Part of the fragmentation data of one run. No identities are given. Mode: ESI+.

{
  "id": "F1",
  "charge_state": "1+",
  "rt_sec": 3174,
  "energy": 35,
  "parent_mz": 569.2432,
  "moz": [259.2049, 277.1753, 389.3683, 421.3782, 439.3727, 447.2328, 465.4370, 493.2579, 550.3667, 551.3349],
  "relInt": [100, 28, 13, 18, 8, 6, 7, 31, 13, 37]
}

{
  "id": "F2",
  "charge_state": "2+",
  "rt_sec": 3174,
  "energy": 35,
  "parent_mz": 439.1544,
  "moz": [311.2036, 321.9986, 365.1086, 374.0702, 374.7777, 400.7735, 401.4207, 430.1188, 430.7510, 567.2758],
  "relInt": [18, 6, 44, 68, 5, 9, 25, 100, 14, 16]
}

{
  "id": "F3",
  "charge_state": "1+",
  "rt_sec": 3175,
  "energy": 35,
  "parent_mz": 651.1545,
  "moz": [271.0826, 403.2070, 433.2427, 475.2256, 519.1812, 565.2418],
  "relInt": [100, 3, 6, 3, 59, 4]
}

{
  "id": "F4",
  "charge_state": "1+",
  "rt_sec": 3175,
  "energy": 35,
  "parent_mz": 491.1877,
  "moz": [169.0874, 184.1007, 193.0711, 225.0876, 226.1479, 333.1924, 419.1281, 437.3481, 455.0485, 473.1197],
  "relInt": [5, 17, 19, 100, 7, 15, 4, 3, 5, 18]
}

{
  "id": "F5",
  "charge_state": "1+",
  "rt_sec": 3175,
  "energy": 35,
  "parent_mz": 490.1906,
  "moz": [169.1180, 184.1442, 193.1450, 225.0685, 333.1354, 424.9012, 437.1142, 455.0180, 471.2284, 473.2826],
  "relInt": [4, 17, 17, 100, 13, 4, 4, 5, 3, 10]
}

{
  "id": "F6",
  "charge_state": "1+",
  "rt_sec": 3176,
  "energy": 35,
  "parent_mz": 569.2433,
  "moz": [259.1918, 277.2223, 371.3803, 389.2742, 421.3361, 439.2665, 465.4626, 493.4528, 550.3923, 551.3773],
  "relInt": [100, 33, 6, 16, 16, 9, 9, 31, 17, 55]
}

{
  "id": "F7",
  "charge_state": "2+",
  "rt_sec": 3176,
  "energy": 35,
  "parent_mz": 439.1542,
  "moz": [311.1948, 322.0715, 365.1437, 365.8162, 374.1272, 374.8721, 401.1864, 430.1766, 430.8272, 567.2125],
  "relInt": [22, 6, 44, 8, 63, 8, 34, 100, 8, 21]
}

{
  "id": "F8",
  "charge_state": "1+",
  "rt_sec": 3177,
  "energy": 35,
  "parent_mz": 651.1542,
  "moz": [271.1069, 403.2139, 433.1320, 475.2507, 519.2762, 565.3082, 633.2745],
  "relInt": [100, 2, 6, 3, 64, 4, 3]
}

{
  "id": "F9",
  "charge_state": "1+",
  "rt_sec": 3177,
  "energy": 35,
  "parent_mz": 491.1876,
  "moz": [168.9228, 184.0214, 193.0576, 225.0574, 226.0083, 333.1733, 426.2604, 437.2098, 455.0730, 473.1832],
  "relInt": [4, 18, 15, 100, 7, 11, 3, 3, 5, 16]
}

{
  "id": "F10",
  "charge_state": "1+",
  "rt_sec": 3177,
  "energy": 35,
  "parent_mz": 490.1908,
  "moz": [169.1129, 184.0485, 193.1449, 225.1339, 333.2834, 437.2604, 455.1202, 471.3535, 472.3948, 473.3209],
  "relInt": [6, 14, 19, 100, 14, 5, 6, 7, 6, 7]
}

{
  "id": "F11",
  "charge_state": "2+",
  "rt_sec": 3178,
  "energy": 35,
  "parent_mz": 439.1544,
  "moz": [311.1437, 322.2147, 364.5989, 365.3276, 374.0895, 374.8971, 401.1512, 430.1794, 430.8305, 567.3104],
  "relInt": [25, 9, 8, 45, 74, 5, 33, 100, 7, 19]
}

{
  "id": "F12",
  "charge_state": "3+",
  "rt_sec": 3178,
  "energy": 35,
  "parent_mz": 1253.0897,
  "moz": [1160.2061, 1191.5210, 1198.2764, 1199.2202, 1208.2043, 1209.0050, 1214.4115, 1215.0828, 1237.7878, 1772.4086],
  "relInt": [17, 100, 33, 19, 19, 25, 42, 51, 44, 17]
}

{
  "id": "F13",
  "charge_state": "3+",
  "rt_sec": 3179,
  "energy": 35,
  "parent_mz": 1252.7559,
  "moz": [1169.4907, 1182.2079, 1191.2361, 1198.1108, 1204.6711, 1207.8912, 1213.8760, 1214.7128, 1237.3241, 1772.5814],
  "relInt": [34, 31, 100, 47, 29, 33, 57, 90, 85, 36]
}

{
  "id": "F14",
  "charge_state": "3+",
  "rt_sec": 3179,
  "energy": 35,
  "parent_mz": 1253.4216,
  "moz": [1182.5297, 1191.6823, 1198.3817, 1199.3875, 1205.3994, 1208.6394, 1214.6753, 1215.5214, 1237.4791, 1238.2097],
  "relInt": [13, 100, 20, 17, 14, 20, 39, 14, 13, 21]
}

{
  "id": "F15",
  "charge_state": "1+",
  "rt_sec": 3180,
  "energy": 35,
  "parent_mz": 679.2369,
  "moz": [323.2575, 427.1926, 517.5588, 629.4238, 631.3202, 635.3959, 647.3397, 660.2735, 661.3782, 669.8395],
  "relInt": [24, 34, 26, 25, 35, 22, 26, 42, 100, 27]
}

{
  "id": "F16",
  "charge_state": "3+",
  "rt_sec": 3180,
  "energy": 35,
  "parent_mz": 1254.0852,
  "moz": [1182.8972, 1192.2061, 1199.4672, 1200.3804, 1209.2290, 1215.2517, 1215.9456, 1220.6897, 1238.4244, 1773.9567],
  "relInt": [24, 100, 23, 18, 18, 47, 22, 18, 41, 16]
}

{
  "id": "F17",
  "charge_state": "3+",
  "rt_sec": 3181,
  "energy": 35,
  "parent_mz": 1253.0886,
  "moz": [1182.2992, 1191.5337, 1198.7001, 1199.5100, 1204.8519, 1208.6130, 1214.1785, 1214.9897, 1237.7673, 1772.6718],
  "relInt": [26, 100, 19, 17, 16, 33, 23, 45, 30, 23]
}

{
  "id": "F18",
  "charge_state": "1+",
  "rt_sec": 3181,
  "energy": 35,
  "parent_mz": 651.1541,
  "moz": [271.0983, 433.2164, 475.2346, 519.2526, 565.2274],
  "relInt": [100, 6, 3, 62, 5]
}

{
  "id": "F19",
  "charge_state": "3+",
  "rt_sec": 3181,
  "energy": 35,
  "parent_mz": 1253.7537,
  "moz": [1191.4221, 1192.1301, 1198.7660, 1199.9912, 1208.6649, 1214.2717, 1214.9265, 1215.5601, 1219.8967, 1238.1815],
  "relInt": [51, 100, 25, 28, 32, 24, 26, 51, 21, 45]
}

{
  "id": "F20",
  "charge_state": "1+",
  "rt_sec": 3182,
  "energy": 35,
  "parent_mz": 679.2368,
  "moz": [279.1568, 310.1251, 322.2456, 339.0827, 340.3140, 592.8937, 635.4180, 648.8562, 660.7833, 661.5043],
  "relInt": [24, 19, 25, 26, 25, 19, 34, 19, 64, 100]
}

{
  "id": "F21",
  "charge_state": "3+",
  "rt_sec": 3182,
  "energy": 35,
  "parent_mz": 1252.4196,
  "moz": [1181.6290, 1190.2639, 1190.8972, 1197.5085, 1198.5474, 1204.3589, 1207.9049, 1214.1720, 1236.5287, 1237.3734],
  "relInt": [49, 29, 100, 53, 45, 38, 53, 65, 49, 45]
}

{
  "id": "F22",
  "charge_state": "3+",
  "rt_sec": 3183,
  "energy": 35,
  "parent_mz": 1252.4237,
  "moz": [1169.6172, 1182.0276, 1191.5012, 1198.0780, 1198.9694, 1204.6387, 1208.3674, 1214.7441, 1237.6958, 1772.6422],
  "relInt": [17, 15, 100, 30, 19, 14, 26, 64, 32, 26]
}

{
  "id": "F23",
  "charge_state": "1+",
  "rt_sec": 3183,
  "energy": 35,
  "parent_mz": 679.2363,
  "moz": [322.3400, 339.3130, 401.3495, 488.8795, 517.3738, 635.4440, 643.1310, 649.3944, 660.7401, 661.5624],
  "relInt": [20, 25, 32, 22, 29, 46, 42, 28, 55, 100]
}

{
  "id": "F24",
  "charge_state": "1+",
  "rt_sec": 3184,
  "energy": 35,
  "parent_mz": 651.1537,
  "moz": [271.0991, 403.3501, 433.2249, 475.2249, 519.2021, 565.2252],
  "relInt": [100, 4, 6, 2, 65, 5]
}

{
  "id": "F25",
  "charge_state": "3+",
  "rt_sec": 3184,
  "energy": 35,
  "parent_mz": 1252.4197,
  "moz": [1170.0968, 1183.0374, 1191.5485, 1192.2239, 1198.7212, 1200.1578, 1205.3563, 1209.5139, 1215.2820, 1237.8279],
  "relInt": [29, 30, 92, 100, 30, 33, 29, 35, 84, 36]
}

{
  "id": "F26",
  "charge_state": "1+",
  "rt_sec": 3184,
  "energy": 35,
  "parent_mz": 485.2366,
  "moz": [219.2375, 237.1013, 307.2868, 355.1043, 441.3293, 466.4306, 467.3221],
  "relInt": [100, 49, 3, 2, 3, 3, 16]
}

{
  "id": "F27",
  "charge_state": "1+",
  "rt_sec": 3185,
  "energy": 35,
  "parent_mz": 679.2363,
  "moz": [271.0983, 311.2983, 322.2665, 517.3176, 525.6384, 618.5322, 643.5005, 649.0753, 661.3644, 668.6444],
  "relInt": [18, 40, 30, 30, 22, 20, 28, 66, 100, 21]
}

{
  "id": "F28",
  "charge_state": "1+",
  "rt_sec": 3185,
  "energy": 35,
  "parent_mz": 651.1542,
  "moz": [271.1130, 403.2904, 433.2020, 475.2299, 519.2545, 565.2219],
  "relInt": [100, 2, 5, 3, 62, 4]
}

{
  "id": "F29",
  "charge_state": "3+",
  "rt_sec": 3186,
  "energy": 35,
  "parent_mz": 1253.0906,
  "moz": [1182.4158, 1190.8146, 1191.5754, 1198.2739, 1199.6624, 1208.1671, 1214.1698, 1215.0885, 1237.4182, 1772.7584],
  "relInt": [50, 29, 100, 37, 26, 24, 30, 90, 43, 27]
}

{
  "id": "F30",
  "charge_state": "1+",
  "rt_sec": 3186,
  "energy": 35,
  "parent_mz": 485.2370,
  "moz": [219.1796, 237.1744, 439.1950, 449.2223, 467.1808, 476.0537],
  "relInt": [100, 57, 2, 3, 20, 3]
}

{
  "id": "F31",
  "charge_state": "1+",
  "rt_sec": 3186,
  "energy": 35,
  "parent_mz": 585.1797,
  "moz": [311.2354, 437.3060, 455.2895, 517.5078, 535.4153, 549.4184, 552.6642, 553.4924, 566.4619, 567.2932],
  "relInt": [20, 27, 16, 14, 17, 31, 17, 44, 48, 100]
}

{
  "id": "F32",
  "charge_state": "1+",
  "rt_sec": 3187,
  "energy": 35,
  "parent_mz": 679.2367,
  "moz": [271.1313, 325.3058, 499.3627, 517.4111, 547.0969, 643.2637, 648.7397, 649.4860, 661.2625, 670.3733],
  "relInt": [23, 19, 17, 22, 29, 24, 20, 24, 100, 19]
}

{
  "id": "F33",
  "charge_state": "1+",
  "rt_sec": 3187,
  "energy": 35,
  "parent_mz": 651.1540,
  "moz": [271.1095, 403.1425, 433.2286, 475.2595, 519.1789, 565.1403],
  "relInt": [100, 3, 6, 4, 64, 4]
}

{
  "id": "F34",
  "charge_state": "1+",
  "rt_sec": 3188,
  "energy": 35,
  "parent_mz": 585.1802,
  "moz": [405.4897, 437.2542, 465.4656, 508.9485, 517.4565, 539.2772, 549.4808, 553.4217, 566.6552, 567.4199],
  "relInt": [34, 50, 13, 13, 41, 15, 25, 60, 96, 100]
}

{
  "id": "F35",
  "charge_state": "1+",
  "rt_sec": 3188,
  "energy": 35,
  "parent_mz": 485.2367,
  "moz": [219.1637, 237.2547, 439.3307, 449.3080, 466.4930, 467.3778, 468.4995],
  "relInt": [100, 58, 2, 3, 4, 20, 3]
}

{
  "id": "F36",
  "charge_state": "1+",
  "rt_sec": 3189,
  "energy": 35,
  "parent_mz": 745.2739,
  "moz": [399.3474, 417.3137, 435.3629, 561.4162, 579.4401, 597.2088, 651.4456, 709.4243, 726.4445, 727.3664],
  "relInt": [11, 43, 5, 5, 8, 38, 10, 6, 20, 100]
}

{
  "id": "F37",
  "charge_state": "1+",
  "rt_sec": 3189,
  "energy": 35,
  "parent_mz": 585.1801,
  "moz": [387.4702, 405.3247, 437.2994, 453.4146, 455.2450, 535.3691, 549.4640, 553.3101, 566.2341, 567.2453],
  "relInt": [10, 39, 16, 11, 16, 11, 18, 47, 50, 100]
}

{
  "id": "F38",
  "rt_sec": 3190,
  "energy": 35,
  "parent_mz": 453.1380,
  "moz": [169.1338, 187.0810, 205.0442, 231.0884, 248.8679, 306.3714, 313.1694, 417.0729, 434.3813, 435.2491],
  "relInt": [4, 8, 100, 8, 2, 4, 2, 3, 3, 10]
}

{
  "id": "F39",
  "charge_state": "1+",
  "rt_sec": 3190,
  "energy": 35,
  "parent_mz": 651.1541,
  "moz": [271.1742, 403.2600, 433.2496, 475.1859, 519.1834, 565.1859],
  "relInt": [100, 3, 5, 4, 63, 6]
}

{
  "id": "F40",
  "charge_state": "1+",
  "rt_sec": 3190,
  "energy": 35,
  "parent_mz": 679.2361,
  "moz": [311.2643, 499.1992, 547.1255, 617.5867, 631.4340, 635.3000, 643.4232, 648.8758, 660.2883, 661.4072],
  "relInt": [27, 25, 29, 26, 25, 55, 30, 29, 31, 100]
}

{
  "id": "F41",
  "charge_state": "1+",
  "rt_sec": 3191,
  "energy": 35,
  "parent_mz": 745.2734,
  "moz": [399.3840, 417.3254, 435.3639, 579.4343, 596.5059, 597.3376, 651.5735, 709.4860, 726.4734, 727.3777],
  "relInt": [12, 52, 7, 7, 5, 36, 7, 6, 23, 100]
}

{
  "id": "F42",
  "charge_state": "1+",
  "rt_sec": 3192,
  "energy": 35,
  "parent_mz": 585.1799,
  "moz": [311.2338, 405.2694, 437.2819, 455.3423, 535.3643, 548.4397, 549.4713, 553.3918, 566.4313, 567.3704],
  "relInt": [34, 83, 31, 15, 15, 15, 24, 49, 69, 100]
}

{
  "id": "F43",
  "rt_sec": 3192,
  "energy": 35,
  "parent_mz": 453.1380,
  "moz": [169.0887, 187.1598, 205.0695, 231.0090, 248.9117, 306.3270, 434.4541, 435.2953],
  "relInt": [4, 6, 100, 9, 2, 3, 4, 9]
}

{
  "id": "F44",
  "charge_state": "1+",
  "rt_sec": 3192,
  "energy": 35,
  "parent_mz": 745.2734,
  "moz": [399.2579, 417.3112, 435.3488, 579.2966, 597.2445, 615.3586, 651.3438, 709.4088, 727.3265, 728.4537],
  "relInt": [7, 37, 3, 5, 26, 4, 8, 5, 100, 9]
}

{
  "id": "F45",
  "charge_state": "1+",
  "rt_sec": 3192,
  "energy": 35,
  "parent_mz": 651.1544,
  "moz": [271.0979, 403.1022, 433.2711, 475.2411, 519.1729, 565.2784],
  "relInt": [100, 2, 5, 3, 65, 4]
}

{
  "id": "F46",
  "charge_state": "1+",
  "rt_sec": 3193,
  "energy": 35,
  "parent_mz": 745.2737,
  "moz": [399.2454, 417.2725, 579.3342, 596.5615, 597.3119, 615.3922, 651.4634, 709.4225, 726.3229, 727.3395],
  "relInt": [10, 52, 8, 5, 33, 5, 10, 6, 19, 100]
}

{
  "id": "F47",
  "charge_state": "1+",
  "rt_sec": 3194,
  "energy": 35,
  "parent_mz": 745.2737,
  "moz": [399.3192, 417.3279, 435.3452, 579.2825, 597.3197, 615.3868, 651.3359, 709.3526, 727.3528, 728.3130],
  "relInt": [7, 37, 4, 5, 27, 5, 9, 6, 100, 4]
}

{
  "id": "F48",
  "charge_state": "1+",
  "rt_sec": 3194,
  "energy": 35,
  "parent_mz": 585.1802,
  "moz": [277.1052, 311.1682, 404.4120, 405.4705, 437.2173, 455.3745, 549.5071, 553.3996, 566.4614, 567.2747],
  "relInt": [11, 21, 12, 100, 13, 17, 11, 19, 42, 66]
}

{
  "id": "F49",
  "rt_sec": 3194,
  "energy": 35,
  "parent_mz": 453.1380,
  "moz": [169.0999, 187.0607, 205.0611, 230.9584, 248.9729, 306.2966, 417.0805, 435.3079],
  "relInt": [3, 6, 100, 7, 3, 2, 2, 7]
}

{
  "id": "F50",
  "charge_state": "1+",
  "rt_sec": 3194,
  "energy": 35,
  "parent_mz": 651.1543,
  "moz": [271.1364, 403.3498, 433.1930, 475.2402, 519.2026, 565.0974],
  "relInt": [100, 2, 4, 3, 60, 4]
}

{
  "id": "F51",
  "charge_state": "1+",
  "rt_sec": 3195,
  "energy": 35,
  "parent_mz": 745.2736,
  "moz": [399.3506, 417.3258, 579.2383, 596.4456, 597.3181, 615.3769, 651.4052, 709.4247, 726.4568, 727.3593],
  "relInt": [10, 50, 8, 8, 30, 4, 9, 6, 27, 100]
}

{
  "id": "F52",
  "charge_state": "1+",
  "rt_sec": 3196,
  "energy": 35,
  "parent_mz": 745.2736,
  "moz": [399.2771, 417.3655, 435.3970, 561.4368, 579.2731, 597.3381, 615.3454, 651.3600, 709.4213, 727.3604],
  "relInt": [7, 39, 4, 3, 6, 27, 4, 8, 6, 100]
}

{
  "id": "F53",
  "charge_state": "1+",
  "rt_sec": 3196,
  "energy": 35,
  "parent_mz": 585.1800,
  "moz": [311.2319, 405.4570, 419.2125, 437.2282, 455.3080, 541.2939, 549.4726, 553.5716, 566.3743, 567.2204],
  "relInt": [12, 100, 7, 7, 12, 7, 12, 7, 22, 45]
}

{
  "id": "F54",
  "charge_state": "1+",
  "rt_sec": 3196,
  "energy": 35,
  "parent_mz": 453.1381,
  "moz": [169.0748, 187.0326, 205.0842, 230.9723, 306.2574, 313.1791, 417.3015, 434.3548, 435.3259],
  "relInt": [4, 7, 100, 9, 2, 2, 2, 3, 9]
}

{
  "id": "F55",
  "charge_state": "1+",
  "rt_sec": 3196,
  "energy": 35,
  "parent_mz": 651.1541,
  "moz": [271.1157, 403.2891, 433.1075, 475.2289, 519.1753, 565.1229],
  "relInt": [100, 2, 4, 3, 65, 4]
}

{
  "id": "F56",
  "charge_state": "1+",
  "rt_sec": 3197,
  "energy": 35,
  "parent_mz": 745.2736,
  "moz": [271.1081, 399.3359, 417.3306, 579.3163, 596.4661, 597.3484, 651.3214, 709.4399, 726.5003, 727.3495],
  "relInt": [5, 10, 52, 7, 6, 34, 11, 7, 20, 100]
}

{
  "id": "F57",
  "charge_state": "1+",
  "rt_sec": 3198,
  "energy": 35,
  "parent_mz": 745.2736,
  "moz": [271.1416, 399.3000, 417.3374, 435.3513, 579.4166, 597.3405, 615.3006, 651.4340, 709.3850, 727.3006],
  "relInt": [5, 7, 39, 4, 6, 30, 4, 8, 6, 100]
}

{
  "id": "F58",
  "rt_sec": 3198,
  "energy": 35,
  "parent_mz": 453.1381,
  "moz": [169.0276, 187.1829, 205.0981, 231.0750, 249.0034, 417.1418, 434.8468, 435.4813],
  "relInt": [4, 7, 100, 9, 3, 3, 8, 5]
}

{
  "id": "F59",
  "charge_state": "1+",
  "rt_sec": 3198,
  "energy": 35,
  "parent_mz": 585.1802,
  "moz": [277.1733, 311.1192, 387.2447, 405.3195, 455.2409, 549.4221, 553.4401, 566.2978, 567.2092, 575.5662],
  "relInt": [12, 14, 9, 100, 8, 8, 5, 17, 55, 5]
}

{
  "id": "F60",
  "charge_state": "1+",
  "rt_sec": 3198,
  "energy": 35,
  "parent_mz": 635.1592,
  "moz": [255.0829, 387.1738, 417.2453, 459.2104, 485.1711, 503.2681, 549.0853, 617.3577],
  "relInt": [100, 2, 6, 3, 2, 96, 5, 2]
}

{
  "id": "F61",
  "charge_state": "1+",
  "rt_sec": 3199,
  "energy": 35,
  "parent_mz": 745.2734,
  "moz": [271.1057, 399.2980, 417.3260, 435.3126, 579.4557, 596.5172, 597.3249, 651.4072, 726.5802, 727.4471],
  "relInt": [14, 11, 53, 5, 7, 6, 30, 12, 29, 100]
}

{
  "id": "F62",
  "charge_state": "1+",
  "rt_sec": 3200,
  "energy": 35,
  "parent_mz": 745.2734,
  "moz": [271.0999, 399.2790, 417.2942, 435.3990, 579.4072, 597.2739, 615.2937, 651.3397, 709.4429, 727.3294],
  "relInt": [11, 8, 37, 5, 7, 27, 5, 7, 5, 100]
}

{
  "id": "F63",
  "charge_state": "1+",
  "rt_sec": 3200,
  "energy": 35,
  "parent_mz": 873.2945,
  "moz": [271.1827, 291.3066, 311.3098, 501.2702, 563.1147, 743.5186, 803.8959, 837.4988, 854.6676, 855.4807],
  "relInt": [33, 51, 65, 35, 30, 49, 29, 43, 100, 100]
}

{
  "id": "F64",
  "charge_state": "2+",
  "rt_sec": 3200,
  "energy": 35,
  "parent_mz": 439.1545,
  "moz": [311.2175, 336.0442, 365.1567, 374.0758, 374.7700, 401.1628, 417.1762, 419.2924, 430.1262, 567.1617],
  "relInt": [25, 8, 43, 100, 13, 36, 30, 11, 32, 23]
}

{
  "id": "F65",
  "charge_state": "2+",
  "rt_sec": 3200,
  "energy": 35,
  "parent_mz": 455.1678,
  "moz": [311.1135, 374.1764, 381.1515, 381.8135, 390.1317, 417.2352, 439.1449, 446.2701, 469.3237, 599.3765],
  "relInt": [21, 15, 100, 9, 40, 19, 70, 8, 7, 9]
}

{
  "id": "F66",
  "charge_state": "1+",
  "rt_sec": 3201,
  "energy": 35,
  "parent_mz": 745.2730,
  "moz": [271.1749, 399.2986, 417.2877, 433.1142, 579.2838, 596.7653, 597.3996, 651.4636, 726.4068, 727.3616],
  "relInt": [27, 10, 47, 8, 7, 9, 26, 10, 20, 100]
}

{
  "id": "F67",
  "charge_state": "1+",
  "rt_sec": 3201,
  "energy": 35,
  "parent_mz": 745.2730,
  "moz": [271.1340, 399.3230, 417.3403, 433.1796, 579.3379, 597.3082, 615.3034, 651.3730, 709.3938, 727.3735],
  "relInt": [22, 8, 40, 8, 7, 27, 4, 8, 7, 100]
}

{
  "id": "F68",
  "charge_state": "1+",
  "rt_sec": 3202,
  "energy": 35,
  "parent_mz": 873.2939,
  "moz": [725.6547, 743.5378, 759.1524, 811.4713, 824.7718, 828.5505, 829.6286, 837.3539, 854.5389, 855.5087],
  "relInt": [21, 23, 14, 32, 23, 14, 16, 17, 39, 100]
}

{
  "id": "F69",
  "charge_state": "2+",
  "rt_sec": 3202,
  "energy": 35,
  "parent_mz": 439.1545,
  "moz": [311.2091, 322.2180, 365.1382, 374.0802, 374.8310, 401.3424, 417.1630, 419.2369, 430.4361, 567.3044],
  "relInt": [20, 8, 41, 100, 11, 27, 24, 10, 15, 21]
}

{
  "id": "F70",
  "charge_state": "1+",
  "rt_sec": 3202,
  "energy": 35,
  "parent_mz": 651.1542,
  "moz": [271.1145, 433.1824, 475.3205, 519.1981, 565.2892],
  "relInt": [100, 5, 4, 66, 7]
}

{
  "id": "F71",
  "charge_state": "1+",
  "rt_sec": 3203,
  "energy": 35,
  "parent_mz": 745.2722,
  "moz": [271.1209, 399.2999, 417.4064, 433.1783, 579.4169, 597.3438, 651.3365, 709.3631, 726.4496, 727.4465],
  "relInt": [51, 11, 50, 18, 7, 28, 10, 6, 24, 100]
}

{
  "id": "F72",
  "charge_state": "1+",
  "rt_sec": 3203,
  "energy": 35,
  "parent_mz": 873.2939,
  "moz": [311.3267, 563.3554, 743.3900, 810.1021, 828.7189, 829.4883, 836.9516, 854.7838, 855.6436, 857.0303],
  "relInt": [45, 39, 49, 73, 34, 55, 24, 87, 100, 59]
}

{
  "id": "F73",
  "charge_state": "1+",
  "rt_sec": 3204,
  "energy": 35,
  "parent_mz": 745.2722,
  "moz": [271.0948, 272.1098, 399.3408, 417.3372, 433.1558, 597.3264, 598.3239, 651.3859, 727.3386, 728.4375],
  "relInt": [65, 9, 7, 43, 18, 28, 7, 7, 100, 21]
}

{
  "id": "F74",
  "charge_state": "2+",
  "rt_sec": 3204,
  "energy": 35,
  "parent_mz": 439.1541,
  "moz": [311.1649, 322.1163, 365.1126, 374.1123, 374.8097, 401.1378, 417.1802, 419.3109, 430.1447, 567.2891],
  "relInt": [19, 10, 37, 100, 10, 36, 23, 13, 15, 16]
}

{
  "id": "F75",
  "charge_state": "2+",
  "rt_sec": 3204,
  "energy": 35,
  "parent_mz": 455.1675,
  "moz": [311.1393, 374.0988, 381.1962, 390.1428, 417.1656, 437.2978, 438.7093, 439.3997, 446.3297, 599.3330],
  "relInt": [25, 19, 100, 34, 15, 11, 13, 66, 6, 11]
}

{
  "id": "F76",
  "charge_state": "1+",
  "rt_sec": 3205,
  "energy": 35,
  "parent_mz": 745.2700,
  "moz": [271.1131, 399.3041, 417.3377, 433.1246, 435.2962, 596.4378, 597.3394, 651.4887, 726.3427, 727.3724],
  "relInt": [88, 8, 34, 27, 6, 6, 26, 7, 22, 100]
}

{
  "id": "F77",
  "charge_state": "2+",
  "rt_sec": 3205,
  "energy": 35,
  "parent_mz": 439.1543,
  "moz": [311.1501, 322.1234, 336.2009, 365.1024, 374.0906, 401.2645, 417.0927, 419.2847, 430.2898, 567.1849],
  "relInt": [17, 9, 9, 37, 100, 38, 20, 13, 18, 19]
}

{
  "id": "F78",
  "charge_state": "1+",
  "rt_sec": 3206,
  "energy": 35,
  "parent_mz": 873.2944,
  "moz": [424.4646, 491.4383, 501.3509, 519.0615, 563.7993, 639.9744, 678.7126, 740.0526, 854.2684, 855.4825],
  "relInt": [53, 86, 40, 100, 40, 56, 47, 69, 50, 89]
}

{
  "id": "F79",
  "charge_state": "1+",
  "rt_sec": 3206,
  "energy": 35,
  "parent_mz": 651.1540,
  "moz": [271.1082, 433.1075, 475.3636, 519.2554, 565.2169, 633.4075],
  "relInt": [100, 6, 3, 65, 6, 2]
}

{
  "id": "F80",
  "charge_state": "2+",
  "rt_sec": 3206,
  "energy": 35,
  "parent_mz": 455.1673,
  "moz": [311.1508, 374.1328, 381.1623, 381.7791, 390.1217, 417.1181, 437.2985, 439.1544, 469.3715, 599.3374],
  "relInt": [25, 14, 100, 9, 35, 17, 10, 81, 6, 10]
}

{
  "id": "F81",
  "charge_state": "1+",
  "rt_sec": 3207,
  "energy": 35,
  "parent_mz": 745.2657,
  "moz": [271.1014, 417.3376, 433.1284, 435.2656, 579.4003, 583.2708, 597.3400, 651.4416, 726.3881, 727.3469],
  "relInt": [100, 26, 35, 5, 5, 7, 18, 6, 21, 67]
}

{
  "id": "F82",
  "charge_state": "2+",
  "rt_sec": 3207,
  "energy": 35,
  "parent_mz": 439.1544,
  "moz": [311.2284, 322.1138, 365.1480, 374.1078, 374.7672, 401.0980, 417.1448, 419.3283, 430.1375, 567.3571],
  "relInt": [17, 8, 36, 100, 11, 29, 17, 10, 20, 12]
}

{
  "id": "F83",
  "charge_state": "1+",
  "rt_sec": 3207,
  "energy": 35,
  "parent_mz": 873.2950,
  "moz": [563.4483, 677.1411, 724.4530, 725.4532, 730.3877, 828.3545, 829.3065, 849.1553, 855.0286, 859.8409],
  "relInt": [44, 27, 57, 100, 28, 37, 95, 58, 31, 26]
}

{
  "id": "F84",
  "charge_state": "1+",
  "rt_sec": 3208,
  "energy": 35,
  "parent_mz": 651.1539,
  "moz": [271.1179, 403.2026, 433.2375, 475.1799, 519.2108, 565.1213],
  "relInt": [100, 3, 5, 3, 65, 4]
}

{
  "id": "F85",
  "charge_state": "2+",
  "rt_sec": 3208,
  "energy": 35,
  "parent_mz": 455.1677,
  "moz": [311.1421, 374.2079, 381.1431, 381.7846, 390.1027, 417.2539, 437.3947, 439.1327, 567.2850, 599.3272],
  "relInt": [25, 15, 100, 7, 34, 19, 13, 69, 8, 13]
}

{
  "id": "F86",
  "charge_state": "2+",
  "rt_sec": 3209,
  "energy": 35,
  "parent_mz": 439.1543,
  "moz": [311.2423, 322.1905, 336.1284, 365.1584, 374.1286, 401.1532, 417.2077, 419.3515, 430.1770, 567.2695],
  "relInt": [14, 8, 8, 36, 100, 31, 18, 10, 16, 16]
}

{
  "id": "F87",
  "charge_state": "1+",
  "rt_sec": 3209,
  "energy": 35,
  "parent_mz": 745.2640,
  "moz": [271.1035, 399.3325, 417.3365, 433.1764, 435.3840, 583.4078, 596.7275, 597.4382, 726.3168, 727.4250],
  "relInt": [100, 5, 19, 30, 5, 5, 5, 12, 14, 56]
}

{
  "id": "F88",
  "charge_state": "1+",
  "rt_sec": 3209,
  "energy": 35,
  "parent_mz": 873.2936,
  "moz": [271.0172, 597.5884, 725.4292, 743.3987, 797.6552, 800.4037, 811.1391, 837.5210, 855.1276, 855.8445],
  "relInt": [22, 68, 22, 35, 19, 19, 21, 27, 100, 29]
}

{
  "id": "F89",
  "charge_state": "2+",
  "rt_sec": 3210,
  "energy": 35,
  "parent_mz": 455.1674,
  "moz": [311.1454, 374.1763, 381.1741, 390.2137, 417.1798, 437.5038, 439.1776, 446.2028, 567.3235, 599.3544],
  "relInt": [27, 16, 100, 42, 21, 12, 65, 7, 7, 9]
}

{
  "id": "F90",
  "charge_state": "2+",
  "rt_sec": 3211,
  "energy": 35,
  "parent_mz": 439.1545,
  "moz": [311.1651, 322.2458, 365.1968, 374.1522, 374.8264, 401.1310, 417.1656, 419.3443, 430.1739, 567.1444],
  "relInt": [18, 9, 43, 100, 9, 33, 20, 10, 17, 19]
}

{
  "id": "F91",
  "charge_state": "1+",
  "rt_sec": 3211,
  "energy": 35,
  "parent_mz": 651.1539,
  "moz": [271.0807, 403.2892, 433.1659, 475.2563, 519.1826, 565.2351, 633.4361],
  "relInt": [100, 2, 7, 3, 59, 5, 2]
}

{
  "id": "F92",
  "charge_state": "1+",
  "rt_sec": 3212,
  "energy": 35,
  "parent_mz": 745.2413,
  "moz": [271.1882, 399.1906, 417.4298, 433.2463, 435.3471, 583.2078, 597.3693, 615.4716, 726.3839, 727.4280],
  "relInt": [100, 4, 19, 35, 5, 5, 16, 5, 19, 46]
}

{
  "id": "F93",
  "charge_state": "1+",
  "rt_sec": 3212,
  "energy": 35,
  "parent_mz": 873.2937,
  "moz": [271.1715, 519.2994, 563.6371, 564.4915, 580.4996, 597.5121, 726.8265, 829.3049, 854.3031, 855.5055],
  "relInt": [23, 34, 53, 32, 21, 60, 19, 19, 54, 100]
}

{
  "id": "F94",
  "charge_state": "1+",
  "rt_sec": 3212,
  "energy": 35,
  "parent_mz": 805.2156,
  "moz": [271.0732, 313.1555, 433.1960, 475.2272, 501.1747, 519.1854, 557.3050, 787.4761],
  "relInt": [75, 2, 12, 3, 2, 100, 6, 4]
}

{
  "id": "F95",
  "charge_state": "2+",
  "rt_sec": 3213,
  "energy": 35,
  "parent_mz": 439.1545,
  "moz": [300.0749, 311.1823, 322.0410, 365.1680, 374.1075, 401.2332, 417.1945, 419.2778, 430.1322, 567.1288],
  "relInt": [7, 20, 7, 36, 100, 32, 14, 11, 17, 20]
}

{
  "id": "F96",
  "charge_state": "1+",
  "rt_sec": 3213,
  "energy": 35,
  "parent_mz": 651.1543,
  "moz": [271.1046, 403.2028, 433.2304, 475.2953, 519.2129, 565.2552],
  "relInt": [100, 2, 6, 3, 60, 7]
}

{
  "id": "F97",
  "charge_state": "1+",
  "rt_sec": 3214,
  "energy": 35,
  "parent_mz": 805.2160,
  "moz": [271.0982, 433.1935, 475.3260, 519.2215, 557.3390, 787.4403],
  "relInt": [71, 10, 3, 100, 7, 3]
}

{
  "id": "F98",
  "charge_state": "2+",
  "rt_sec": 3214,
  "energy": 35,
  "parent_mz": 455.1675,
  "moz": [311.2102, 374.2290, 381.1768, 381.7950, 390.1643, 417.1012, 437.3919, 438.7023, 439.3266, 567.2596],
  "relInt": [26, 9, 100, 10, 37, 16, 23, 15, 34, 9]
}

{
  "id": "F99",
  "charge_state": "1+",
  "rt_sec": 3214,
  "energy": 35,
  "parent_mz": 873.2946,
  "moz": [519.2480, 597.5123, 704.8483, 724.4199, 743.5347, 782.8078, 829.5926, 837.7333, 854.4106, 855.4203],
  "relInt": [41, 100, 34, 30, 58, 43, 47, 30, 48, 93]
}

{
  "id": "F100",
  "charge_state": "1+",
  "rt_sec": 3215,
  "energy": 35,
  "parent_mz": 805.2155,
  "moz": [271.1673, 433.1083, 475.1443, 519.2059, 557.4108, 719.4055, 787.4802],
  "relInt": [75, 10, 3, 100, 5, 3, 3]
}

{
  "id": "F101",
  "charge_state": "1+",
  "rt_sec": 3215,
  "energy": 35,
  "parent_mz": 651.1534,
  "moz": [271.0684, 403.2247, 433.2151, 475.3336, 519.1617, 565.1509],
  "relInt": [100, 3, 6, 2, 58, 5]
}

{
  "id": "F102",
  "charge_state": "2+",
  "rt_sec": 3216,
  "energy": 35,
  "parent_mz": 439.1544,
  "moz": [311.1240, 322.1904, 365.0791, 374.1232, 374.7929, 401.1805, 417.2729, 419.3228, 430.1699, 567.2943],
  "relInt": [22, 8, 37, 100, 9, 35, 12, 9, 20, 18]
}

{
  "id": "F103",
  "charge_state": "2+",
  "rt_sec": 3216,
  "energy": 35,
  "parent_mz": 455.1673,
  "moz": [311.1438, 374.1322, 381.1543, 381.8368, 390.1593, 417.1786, 437.2571, 439.1485, 567.3680, 599.4166],
  "relInt": [19, 10, 100, 6, 36, 12, 23, 44, 7, 8]
}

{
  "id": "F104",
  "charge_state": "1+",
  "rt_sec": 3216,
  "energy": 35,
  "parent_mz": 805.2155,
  "moz": [271.1143, 272.1025, 433.1450, 475.1545, 519.2000, 520.1758, 557.4224, 719.2725, 787.3018],
  "relInt": [74, 6, 8, 4, 100, 14, 5, 2, 3]
}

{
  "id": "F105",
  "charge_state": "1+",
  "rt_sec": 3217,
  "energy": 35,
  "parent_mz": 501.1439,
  "moz": [162.9582, 303.0507, 320.0301, 320.9168, 324.9806, 338.2946, 339.0369, 457.4363, 482.4410, 483.0799],
  "relInt": [35, 19, 9, 56, 23, 7, 66, 51, 32, 100]
}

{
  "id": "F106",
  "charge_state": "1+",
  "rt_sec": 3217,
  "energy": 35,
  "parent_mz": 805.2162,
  "moz": [271.1066, 433.2325, 475.2990, 501.2158, 519.1986, 539.3606, 557.3235, 787.3158],
  "relInt": [76, 9, 4, 2, 100, 2, 7, 3]
}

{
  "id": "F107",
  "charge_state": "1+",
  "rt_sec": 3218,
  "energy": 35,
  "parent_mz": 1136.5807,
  "moz": [605.4058, 633.4495, 732.8244, 841.5588, 915.8331, 917.6884, 1032.8489, 1107.3948, 1119.7257],
  "relInt": [11, 31, 26, 100, 16, 25, 36, 69, 15]
}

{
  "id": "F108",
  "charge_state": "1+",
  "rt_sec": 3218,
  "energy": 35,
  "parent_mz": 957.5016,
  "moz": [397.2351, 580.2458, 665.7059, 670.7480, 795.1242, 809.4055, 835.4966, 879.1179, 897.1207, 939.1517],
  "relInt": [38, 33, 80, 29, 34, 32, 30, 37, 30, 100]
}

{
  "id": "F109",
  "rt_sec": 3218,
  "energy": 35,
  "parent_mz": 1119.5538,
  "moz": [337.6739, 487.4226, 705.6469, 801.4010, 852.3289, 853.5803, 971.6887, 1062.4407, 1076.4966],
  "relInt": [77, 37, 32, 100, 60, 22, 25, 92, 50]
}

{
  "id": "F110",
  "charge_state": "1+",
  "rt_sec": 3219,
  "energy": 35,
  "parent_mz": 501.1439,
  "moz": [162.8982, 284.9834, 303.1013, 320.2816, 320.9544, 325.0075, 339.0759, 457.3990, 482.4778, 483.1410],
  "relInt": [39, 6, 24, 11, 55, 32, 52, 21, 23, 100]
}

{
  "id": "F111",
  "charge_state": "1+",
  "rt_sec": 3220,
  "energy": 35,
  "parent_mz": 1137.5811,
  "moz": [519.6976, 789.4202, 897.4102, 949.6434, 1119.6128],
  "relInt": [50, 50, 100, 37, 29]
}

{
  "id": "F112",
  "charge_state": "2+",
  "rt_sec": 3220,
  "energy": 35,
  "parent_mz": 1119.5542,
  "moz": [723.8834, 971.7006, 989.4242, 1055.6589, 1061.3782, 1075.8000, 1092.1378, 1096.5269, 1102.5052],
  "relInt": [52, 32, 12, 50, 100, 12, 50, 54, 32]
}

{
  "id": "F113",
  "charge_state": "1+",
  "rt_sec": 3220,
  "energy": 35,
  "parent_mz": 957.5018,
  "moz": [428.4047, 590.3181, 617.5347, 705.2424, 745.4213, 785.2355, 809.1723, 938.9673, 939.7902, 943.5659],
  "relInt": [93, 44, 31, 60, 33, 34, 58, 80, 100, 50]
}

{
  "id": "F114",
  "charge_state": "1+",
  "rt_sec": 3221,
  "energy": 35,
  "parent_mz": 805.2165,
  "moz": [271.0880, 433.1505, 475.2642, 519.2026, 539.3474, 557.2281, 786.7278, 787.4257],
  "relInt": [80, 11, 3, 100, 2, 5, 3, 3]
}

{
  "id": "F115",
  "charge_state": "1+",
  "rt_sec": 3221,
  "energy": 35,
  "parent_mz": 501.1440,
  "moz": [162.9912, 303.0089, 320.3104, 321.0718, 325.1176, 338.9945, 446.7560, 457.2844, 482.4745, 483.1345],
  "relInt": [41, 31, 23, 71, 37, 73, 10, 19, 30, 100]
}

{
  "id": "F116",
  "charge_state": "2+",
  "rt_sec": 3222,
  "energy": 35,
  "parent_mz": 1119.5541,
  "moz": [636.6340, 776.1630, 855.5343, 901.4957, 917.2842, 957.4186, 1020.6986, 1047.8446, 1099.8257, 1480.9067],
  "relInt": [50, 28, 58, 90, 96, 44, 88, 47, 24, 100]
}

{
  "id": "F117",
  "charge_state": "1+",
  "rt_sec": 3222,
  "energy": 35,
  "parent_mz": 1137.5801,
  "moz": [374.0430, 513.1804, 564.4943, 744.3863, 913.3110, 1119.3926],
  "relInt": [84, 82, 29, 54, 59, 100]
}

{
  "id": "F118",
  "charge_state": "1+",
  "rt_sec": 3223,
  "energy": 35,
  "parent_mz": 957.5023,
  "moz": [496.3118, 795.2868, 825.7349, 836.7468, 840.3199, 887.5991, 894.6608, 921.7295, 930.2442, 939.5278],
  "relInt": [28, 87, 26, 26, 34, 32, 34, 41, 37, 100]
}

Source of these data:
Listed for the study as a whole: Petroselinum crispum, blank sample
Instrument: LTQ-FT (Thermo Fisher Scientific)
This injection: organism: Petroselinum crispum; tissue: root; treatment: cultivation shelf grown, 15N labeled
Data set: LC-MS analysis of parsley
Accession: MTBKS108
